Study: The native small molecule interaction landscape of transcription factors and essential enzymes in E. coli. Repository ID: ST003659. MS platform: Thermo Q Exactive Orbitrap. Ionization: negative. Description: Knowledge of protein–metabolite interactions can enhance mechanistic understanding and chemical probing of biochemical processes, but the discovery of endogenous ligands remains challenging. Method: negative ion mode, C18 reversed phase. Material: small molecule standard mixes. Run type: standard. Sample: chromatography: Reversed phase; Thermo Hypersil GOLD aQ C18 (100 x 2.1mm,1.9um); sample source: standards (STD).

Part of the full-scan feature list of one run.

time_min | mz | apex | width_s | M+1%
6.90 | 231.087 | 3.2e4 | 17 | -
6.92 | 393.298 | 4.1e4 | 6 | -
6.92 | 287.186 | 3.9e4 | 6 | -
6.92 | 364.877 | 3.5e4 | 7 | -
6.92 | 401.326 | 3.1e4 | 14 | -
6.94 | 405.285 | 5.8e4 | 58 | -
6.94 | 170.943 | 4.5e4 | 20 | -
6.94 | 414.899 | 4.4e4 | 11 | -
6.94 | 346.911 | 4.0e4 | 10 | -
6.94 | 593.478 | 3.6e4 | 7 | -
6.94 | 517.264 | 3.5e4 | 8 | -
6.94 | 280.920 | 3.2e4 | 8 | -
6.94 | 419.264 | 3.2e4 | 16 | -
6.94 | 315.254 | 2.7e4 | 9 | -
6.95 | 560.902 | 3.7e4 | 12 | -
6.97 | 417.176 | 4.0e4 | 18 | -
6.97 | 527.394 | 3.7e4 | 6 | -
6.97 | 394.102 | 3.7e4 | 9 | -
6.97 | 210.936 | 3.6e4 | 9 | -
6.97 | 491.249 | 3.2e4 | 10 | -
6.99 | 429.249 | 4.7e4 | 18 | -
6.99 | 482.886 | 4.7e4 | 8 | -
7.00 | 497.277 | 6.1e4 | 52 | -
7.00 | 479.321 | 6.0e4 | 67 | -
7.00 | 549.290 | 4.7e4 | 18 | -
7.00 | 397.223 | 4.1e4 | 63 | -
7.00 | 423.275 | 3.7e4 | 24 | -
7.00 | 216.054 | 3.3e4 | 15 | -
7.02 | 549.196 | 7.3e4 | 11 | -
7.02 | 537.452 | 7.0e4 | 25 | -
7.02 | 543.282 | 6.7e4 | 67 | -
7.02 | 467.204 | 4.9e4 | 44 | -
7.02 | 225.149 | 3.7e4 | 11 | -
7.02 | 162.967 | 3.2e4 | 25 | -
7.04 | 200.095 | 7.2e4 | 11 | -
7.04 | 223.028 | 6.4e4 | 8 | -
7.04 | 370.304 | 6.2e4 | 17 | -
7.04 | 535.155 | 6.2e4 | 13 | -
7.04 | 681.159 | 6.1e4 | 19 | -
7.04 | 647.475 | 5.8e4 | 5 | -
